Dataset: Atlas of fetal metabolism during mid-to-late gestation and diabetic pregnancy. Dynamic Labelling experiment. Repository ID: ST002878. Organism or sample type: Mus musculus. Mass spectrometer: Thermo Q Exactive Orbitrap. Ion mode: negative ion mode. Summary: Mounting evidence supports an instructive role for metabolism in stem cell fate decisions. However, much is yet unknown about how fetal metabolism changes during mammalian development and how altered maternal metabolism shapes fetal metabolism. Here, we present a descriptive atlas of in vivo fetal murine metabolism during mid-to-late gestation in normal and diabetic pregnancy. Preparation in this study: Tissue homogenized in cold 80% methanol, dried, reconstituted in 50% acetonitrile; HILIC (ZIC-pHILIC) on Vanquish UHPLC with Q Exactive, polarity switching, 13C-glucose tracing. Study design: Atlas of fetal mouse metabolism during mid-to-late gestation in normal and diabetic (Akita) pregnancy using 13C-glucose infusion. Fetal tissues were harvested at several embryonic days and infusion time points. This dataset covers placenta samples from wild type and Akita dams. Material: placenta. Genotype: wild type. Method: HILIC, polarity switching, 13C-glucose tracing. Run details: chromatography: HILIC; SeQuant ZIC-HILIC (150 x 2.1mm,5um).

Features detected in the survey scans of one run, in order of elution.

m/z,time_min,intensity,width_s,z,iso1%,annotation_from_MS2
483.966,6.68,1.8e5,13,-,-,
195.050,6.74,5.3e6,16,1,6,
131.045,6.74,2.8e6,16,1,4,
169.001,6.74,1.0e6,16,-,-,
113.034,6.74,7.2e5,16,-,-,
114.018,6.74,3.8e5,16,-,-,
224.967,6.74,3.1e5,13,-,-,
306.913,6.74,2.6e5,16,-,-,
145.060,6.79,2.6e7,25,1,5,
183.016,6.79,8.6e6,22,1,5,
127.050,6.79,3.1e6,25,1,5,
238.983,6.79,1.3e6,19,1,5,
167.042,6.79,1.2e6,16,-,-,
320.929,6.79,1.2e6,19,1,6,
304.955,6.79,4.2e5,19,-,-,
223.009,6.79,3.4e5,16,-,-,
376.895,6.79,3.3e5,22,-,-,
125.034,6.79,3.0e5,25,-,-,
329.086,6.79,2.8e5,9,-,-,
109.039,6.79,2.4e5,31,-,-,
247.984,6.79,2.4e5,22,-,-,
239.076,6.79,2.1e5,13,-,-,
218.066,6.79,2.0e5,12,-,-,
146.057,6.79,1.8e5,24,-,-,
245.017,6.79,1.7e5,22,-,-,
662.100,6.84,2.9e6,15,1,25,
540.052,6.84,2.9e6,15,1,17,
130.050,6.84,2.2e6,19,1,5,
578.008,6.84,1.1e6,15,1,19,
756.022,6.84,2.4e5,15,1,34,
285.853,6.84,1.9e5,68,-,-,
700.055,6.84,1.7e5,15,-,-,
324.093,6.89,9.6e6,12,1,12,
220.886,6.89,2.9e6,71,1,3,
139.974,6.89,2.4e6,81,-,-,
95.984,6.89,1.9e6,81,-,-,
362.048,6.89,1.5e6,12,1,13,
116.034,6.89,1.2e6,12,-,-,
286.059,6.89,1.0e6,12,-,-,
276.853,6.89,7.5e5,68,-,-,
236.076,6.89,5.5e5,12,-,-,
242.006,6.89,4.7e5,12,-,-,
358.798,6.89,4.4e5,68,-,-,
216.915,6.89,3.6e5,68,-,-,
177.930,6.89,2.9e5,65,-,-,
121.039,6.89,2.7e5,30,-,-,
166.017,6.89,2.4e5,12,-,-,
279.962,6.89,2.2e5,12,-,-,
172.925,6.89,2.2e5,68,-,-,
186.039,6.89,2.1e5,12,-,-,
163.977,6.89,1.8e5,18,-,-,
236.860,6.94,9.6e6,59,1,2,
116.958,6.94,7.3e6,81,1,1,
198.904,6.94,2.2e6,68,1,3,
154.914,6.94,2.2e6,68,1,1,
108.011,6.94,1.9e6,24,-,-,
160.948,6.94,1.6e6,81,-,-,
292.827,6.94,1.6e6,56,1,2,
72.968,6.94,1.4e6,81,-,-,
306.075,6.94,9.2e5,15,1,11,
374.772,6.94,7.6e5,56,-,-,
336.816,6.94,4.7e5,56,-,-,
301.827,6.94,3.9e5,59,-,-,
288.075,6.94,2.5e5,27,-,-,
161.044,6.94,2.5e5,15,-,-,
376.770,6.94,2.5e5,56,-,-,
430.738,6.94,2.4e5,59,-,-,
414.764,6.94,1.9e5,37,-,-,
188.055,6.99,2.7e5,12,-,-,
344.031,6.99,1.9e5,15,-,-,
325.124,7.04,3.0e5,27,-,-,
459.825,7.04,1.8e5,15,-,-,
330.070,7.04,1.7e5,12,-,-,
146.044,7.09,3.7e7,12,1,6,
184.000,7.09,1.4e7,15,1,5,
171.005,7.09,1.1e7,18,1,3,
128.034,7.09,8.9e6,15,1,5,
102.055,7.09,5.5e6,12,1,5,
256.095,7.09,2.7e6,18,1,8,
318.095,7.09,2.2e6,18,1,11,
197.021,7.09,2.1e6,18,1,5,
239.967,7.09,2.0e6,15,1,6,
168.026,7.09,1.5e6,15,1,4,
321.913,7.09,1.4e6,15,1,7,
315.070,7.09,6.6e5,12,-,-,
331.054,7.09,5.9e5,12,-,-,
353.026,7.09,5.1e5,12,-,-,
403.147,7.09,5.0e5,12,-,-,
223.993,7.09,4.7e5,15,-,-,
305.939,7.09,4.4e5,15,-,-,
369.009,7.09,4.4e5,12,-,-,
441.103,7.09,4.1e5,12,-,-,
152.994,7.09,4.1e5,18,-,-,
377.879,7.09,3.9e5,15,-,-,
242.079,7.09,3.8e5,15,-,-,
246.917,7.09,3.5e5,18,-,-,
234.977,7.09,3.2e5,18,-,-,
406.965,7.09,3.1e5,12,-,-,
192.987,7.09,2.5e5,18,-,-,
390.981,7.09,2.1e5,15,-,-,
314.086,7.09,2.0e5,12,-,-,
168.017,7.14,5.4e6,15,1,4,
130.061,7.14,2.4e6,15,1,4,
208.961,7.14,1.9e6,18,1,4,
223.983,7.14,1.1e6,15,-,-,
387.164,7.14,6.3e5,12,1,12,
152.043,7.14,6.1e5,15,-,-,
299.087,7.14,5.1e5,12,-,-,
226.047,7.14,4.5e5,18,-,-,
267.974,7.14,3.6e5,18,-,-,
289.955,7.14,3.4e5,15,-,-,
190.950,7.14,3.1e5,18,-,-,
179.055,7.14,3.0e5,37,-,-,
208.009,7.14,2.9e5,15,-,-,
340.030,7.14,2.5e5,12,-,-,
337.042,7.14,2.2e5,12,-,-,
367.104,7.14,2.2e5,21,-,-,
307.927,7.14,2.0e5,18,-,-,
270.962,7.14,2.0e5,18,-,-,
328.863,7.14,2.0e5,21,-,-,
310.125,7.14,1.8e5,15,-,-,
125.016,7.19,7.0e6,18,1,5,
88.039,7.19,6.7e6,12,1,3,
98.006,7.19,1.9e6,18,1,4,
305.929,7.19,1.1e6,15,-,-,
206.962,7.19,9.1e5,18,-,-,
228.080,7.19,7.4e5,15,1,9,
224.973,7.19,4.6e5,18,-,-,
124.009,7.19,4.0e5,18,-,-,
284.098,7.19,3.7e5,18,1,10,
230.017,7.19,3.4e5,18,1,12,
112.050,7.19,2.9e5,21,-,-,
262.929,7.19,2.5e5,15,-,-,
169.006,7.19,2.3e5,18,-,-,
113.023,7.19,2.2e5,53,-,-,
267.071,7.19,2.0e5,18,-,-,
247.093,7.19,1.9e5,12,-,-,
361.895,7.19,1.9e5,15,-,-,
110.984,7.24,1.9e6,12,-,-,
78.958,7.24,1.8e6,25,-,-,
191.018,7.24,6.8e5,44,1,6,
87.007,7.24,4.1e5,43,-,-,
148.940,7.24,2.9e5,12,-,-,
286.852,7.24,2.5e5,12,-,-,
204.906,7.24,1.8e5,9,-,-,
104.034,7.30,3.0e6,27,1,3,
132.029,7.35,1.3e7,15,1,4,
169.985,7.35,4.9e6,12,1,4,
225.951,7.35,8.3e5,12,-,-,
115.002,7.35,7.1e5,15,-,-,
160.060,7.35,6.8e5,12,1,6,
154.011,7.35,6.3e5,15,-,-,
307.897,7.35,6.0e5,12,-,-,
198.016,7.35,2.7e5,12,-,-,
209.977,7.35,2.3e5,15,-,-,
247.039,7.35,2.0e5,12,-,-,
291.923,7.35,1.7e5,15,-,-,
174.039,7.40,3.8e6,15,1,6,
252.004,7.40,7.5e5,25,1,4,
130.050,7.40,4.0e5,15,-,-,
211.995,7.40,3.3e5,15,-,-,
114.018,7.40,3.0e5,15,-,-,
275.980,7.40,2.3e5,28,-,-,
214.047,7.45,5.9e6,25,1,5,
96.968,7.45,2.3e6,15,-,-,
273.037,7.50,4.2e6,25,1,7,
310.993,7.50,5.4e5,12,1,9,
182.057,7.55,1.7e6,28,1,5,
244.058,7.55,4.3e5,28,1,6,
74.023,7.55,3.9e5,22,-,-,
122.984,7.55,3.5e5,25,-,-,
134.924,7.55,2.3e5,28,-,-,
112.039,7.61,5.4e5,16,1,5,
300.048,7.61,4.8e5,23,-,-,
334.125,7.66,7.8e5,19,1,12,
94.979,7.72,1.7e6,174,-,-,
171.005,7.72,1.4e6,23,1,3,
274.104,7.72,4.8e5,20,1,11,
236.077,7.72,2.2e5,19,-,-,
131.081,7.77,9.3e5,16,1,5,
174.087,7.77,4.4e5,16,-,-,
166.028,7.82,2.5e6,17,-,-,
428.025,7.82,1.9e6,20,1,11,
558.062,7.82,4.3e5,20,1,16,
525.054,7.82,3.1e5,17,1,15,
429.057,7.82,2.7e5,20,1,11,
150.033,7.82,1.8e5,13,-,-,
487.098,7.88,2.0e6,20,1,16,
280.103,7.88,2.1e5,17,-,-,
323.028,7.94,2.9e6,21,1,10,
117.018,7.94,2.4e6,14,1,4,
116.045,7.94,3.6e5,14,-,-,
100.984,7.94,2.9e5,518,-,-,
73.028,7.94,2.1e5,24,-,-,
78.958,7.99,1.0e6,14,-,-,
193.034,7.99,5.4e5,27,1,6,
210.027,7.99,5.2e5,21,-,-,
606.072,8.05,8.2e6,20,1,19,
302.533,8.05,2.6e6,20,2,19,
644.028,8.05,5.1e5,17,1,18,
628.054,8.05,4.0e5,20,1,23,
111.019,8.05,3.4e5,20,-,-,
494.045,8.05,2.9e5,20,1,16,
563.067,8.05,2.7e5,20,1,19,
282.038,8.05,2.3e5,14,-,-,
147.028,8.11,3.5e6,14,1,5,
129.018,8.11,1.6e6,14,1,4,
613.138,8.11,1.2e6,17,1,22,
161.044,8.11,1.9e5,40,-,-,
290.087,8.11,1.8e5,17,-,-,
243.027,8.17,4.2e5,20,1,8,
177.966,8.17,3.8e5,20,-,-,
134.046,8.22,6.6e5,23,1,5,
318.986,8.22,3.2e5,16,-,-,
482.126,8.22,2.5e5,16,1,19,
463.976,8.22,2.3e5,16,-,-,
203.066,8.22,2.3e5,16,-,-,
170.996,8.22,2.0e5,37,-,-,
140.010,8.27,2.0e7,19,1,2,
426.021,8.27,9.6e6,19,1,11,
346.055,8.27,9.5e5,19,1,9,
281.030,8.27,8.4e5,13,-,-,
303.012,8.27,7.0e5,16,1,4,
161.992,8.27,5.0e5,23,-,-,
448.003,8.27,3.6e5,19,1,12,
145.013,8.27,3.1e5,24,-,-,
180.003,8.27,1.8e5,23,-,-,
78.958,8.33,5.2e6,19,-,-,
333.058,8.33,2.3e6,13,1,9,
237.988,8.33,6.3e5,16,-,-,
314.018,8.33,2.4e5,26,1,8,
229.011,8.39,1.1e6,26,1,5,
259.970,8.39,4.1e5,19,-,-,
347.039,8.44,4.7e5,20,1,13,
322.043,8.44,4.6e5,23,1,10,
189.050,8.44,1.9e5,26,-,-,
133.007,8.44,1.7e5,13,-,-,
133.013,8.49,2.9e7,23,1,5,
96.968,8.49,1.1e7,23,-,-,
115.002,8.49,6.4e6,26,1,4,
78.958,8.49,4.1e6,16,-,-,
274.140,8.49,8.7e5,16,1,11,
176.935,8.49,7.7e5,20,-,-,
118.950,8.49,2.8e5,26,-,-,
275.021,8.49,2.5e5,13,-,-,
71.012,8.49,2.2e5,30,-,-,
308.056,8.49,1.7e5,26,-,-,
259.022,8.55,1.4e6,29,1,7,
194.945,8.55,8.8e5,16,-,-,
216.927,8.55,5.2e5,19,-,-,
560.138,8.55,4.5e5,16,1,21,
122.905,8.55,2.8e5,23,-,-,
314.904,8.55,2.5e5,16,-,-,
198.917,8.55,2.3e5,26,-,-,
336.886,8.55,1.9e5,19,-,-,
445.052,8.60,1.7e6,16,1,12,
207.014,8.60,6.3e5,30,-,-,
133.009,8.65,1.9e5,16,-,-,
133.018,8.65,1.9e5,23,-,-,
629.133,8.71,5.1e5,16,1,23,
482.101,8.76,2.3e6,16,1,18,
289.032,8.76,1.1e6,16,1,9,
240.546,8.76,3.2e5,20,2,17,
277.032,8.76,2.5e5,16,-,-,
299.014,8.76,2.2e5,16,-,-,
321.062,8.76,2.0e5,13,-,-,
601.137,8.76,1.8e5,27,1,18,
504.083,8.76,1.7e5,20,1,17,
179.055,8.82,1.1e7,16,1,6,
135.028,8.82,6.0e6,30,1,4,
161.044,8.82,1.6e6,20,1,6,
359.119,8.82,7.7e5,13,1,14,
215.032,8.82,4.1e5,13,-,-,
201.037,8.82,3.5e5,16,-,-,
367.104,8.82,3.1e5,13,-,-,
241.011,8.87,2.4e6,24,1,7,
341.108,8.87,4.5e5,26,1,13,
296.007,8.87,4.1e5,31,1,8,
503.160,8.87,4.1e5,26,1,22,
383.118,8.87,2.3e5,26,1,16,
289.115,8.87,2.0e5,17,-,-,
565.046,8.99,6.4e6,17,1,18,
282.020,8.99,1.0e6,17,1,6,
587.028,8.99,5.0e5,17,1,18,
571.066,8.99,2.2e5,17,-,-,
111.019,8.99,2.0e5,17,-,-,
522.040,8.99,2.0e5,17,1,12,
282.521,8.99,1.7e5,17,2,33,
425.079,9.04,3.6e6,14,1,15,
132.029,9.04,3.8e5,17,-,-,
447.061,9.04,2.9e5,14,1,16,
175.035,9.04,1.8e5,17,-,-,
362.050,9.16,2.1e6,18,1,10,
259.022,9.22,2.7e6,17,1,8,
254.981,9.22,2.4e5,17,-,-,
241.059,9.28,2.1e5,31,1,6,
78.958,9.33,8.2e5,27,-,-,
275.088,9.33,5.6e5,17,-,-,
505.986,9.39,6.1e6,17,1,12,
402.994,9.39,2.3e6,17,1,10,
426.021,9.39,1.6e6,17,1,10,
527.969,9.39,5.8e5,17,1,12,
549.951,9.39,2.3e5,17,1,12,
323.028,9.39,2.0e5,17,-,-,
146.044,9.45,7.3e5,17,1,5,
128.034,9.45,2.0e5,20,-,-,
665.213,9.50,1.2e6,24,1,28,
96.959,9.61,3.9e5,17,-,-,
228.931,9.61,2.2e5,45,-,-,
742.066,9.61,2.0e5,17,1,27,
162.959,9.61,1.7e5,48,-,-,
172.957,9.67,3.4e5,45,-,-,
154.946,9.67,2.3e5,45,-,-,
402.010,9.73,3.8e5,17,1,9,
88.987,9.73,2.4e5,20,-,-,
184.984,9.79,1.4e6,20,1,3,
303.082,9.79,3.3e5,14,-,-,
285.072,9.79,2.3e5,14,-,-,
611.142,9.84,1.7e7,17,1,25,
305.068,9.84,6.6e6,17,2,24,
633.124,9.84,1.4e6,17,1,24,
588.073,9.84,7.2e5,13,1,17,
306.066,9.84,4.7e5,17,2,25,
655.106,9.84,4.4e5,17,1,24,
272.088,9.84,4.0e5,17,-,-,
731.092,9.84,3.0e5,17,1,26,
293.533,9.84,2.7e5,13,-,-,
304.060,9.84,2.6e5,17,-,-,
753.075,9.84,2.1e5,17,1,27,
677.088,9.84,1.9e5,17,1,25,
306.075,9.84,1.8e5,17,-,-,
96.959,9.90,8.0e6,17,-,-,
94.979,9.90,1.8e6,58,-,-,
640.138,9.90,8.1e5,17,1,23,
709.110,9.90,5.5e5,17,1,26,
289.067,9.90,5.2e5,13,-,-,
271.056,9.90,5.2e5,13,-,-,
667.062,9.90,2.6e5,17,1,43,
118.941,9.95,6.9e5,20,-,-,
216.908,9.95,5.6e5,17,-,-,
98.954,9.95,4.1e5,20,-,-,
827.265,9.95,3.6e5,24,1,32,
554.121,9.95,2.9e5,13,1,20,
174.936,9.95,2.2e5,13,-,-,
158.933,9.95,2.1e5,20,-,-,
261.072,10.01,2.0e5,13,-,-,
353.003,10.06,2.0e5,17,-,-,
604.068,10.35,1.6e6,17,1,19,
301.530,10.35,5.0e5,17,1,5,
626.050,10.35,1.9e5,17,1,19,
94.979,10.41,1.7e6,48,-,-,
442.016,10.41,9.9e5,18,1,11,
124.006,10.41,3.0e5,14,-,-,
482.960,10.46,1.0e6,17,1,11,
402.994,10.46,2.3e5,17,1,10,
535.082,10.64,3.1e5,14,2,37,
191.018,10.70,1.8e7,14,1,8,
111.007,10.70,3.5e6,14,1,7,
173.008,10.70,4.9e5,24,1,7,
129.018,10.70,3.8e5,28,-,-,
87.007,10.70,3.7e5,17,-,-,
234.983,10.70,3.2e5,17,-,-,
294.992,10.70,2.7e5,14,-,-,
213.001,10.70,2.4e5,17,-,-,
481.975,10.75,2.3e5,17,-,-,
338.988,10.87,6.4e5,17,1,8,
304.078,10.87,1.9e5,14,-,-,
264.951,10.98,3.1e5,24,-,-,
131.081,11.38,1.8e5,24,1,5,
116.927,11.43,2.9e6,122,-,-,
194.905,11.43,2.3e6,125,-,-,
195.905,11.43,3.7e5,112,1,8,
117.927,11.43,2.9e5,55,-,-,
272.882,11.43,2.9e5,112,-,-,
579.025,11.43,2.5e5,14,1,17,
521.981,11.50,4.7e5,14,1,13,
334.895,11.84,1.8e5,122,-,-,
228.931,11.95,4.8e5,173,1,3,
188.938,11.95,2.5e5,393,-,-,
294.903,11.95,1.9e5,122,-,-,
162.959,12.01,3.5e5,413,-,-,
323.145,12.23,3.2e5,26,1,13,
159.113,12.28,2.2e5,20,-,-,
320.061,12.73,1.4e6,13,1,12,
302.051,12.73,1.2e6,13,1,12,
342.043,12.73,4.6e5,13,-,-,C11H13NNaO10-
240.050,12.73,4.1e5,13,-,-,
364.025,12.73,2.4e5,13,-,-,
216.050,12.73,2.3e5,16,-,-,
386.007,12.73,1.7e5,13,-,-,
145.097,12.94,7.4e6,19,1,6,
313.185,12.94,1.3e6,23,1,12,
185.089,12.94,3.1e5,29,1,6,
357.026,12.94,2.0e5,26,1,8,
291.054,12.94,2.0e5,23,1,8,
94.979,13.27,1.9e6,13,-,-,
172.957,13.44,5.5e5,348,-,-,
154.946,13.44,3.8e5,338,-,-,
173.103,13.55,4.4e6,23,1,6,
131.081,13.55,1.7e6,23,1,5,
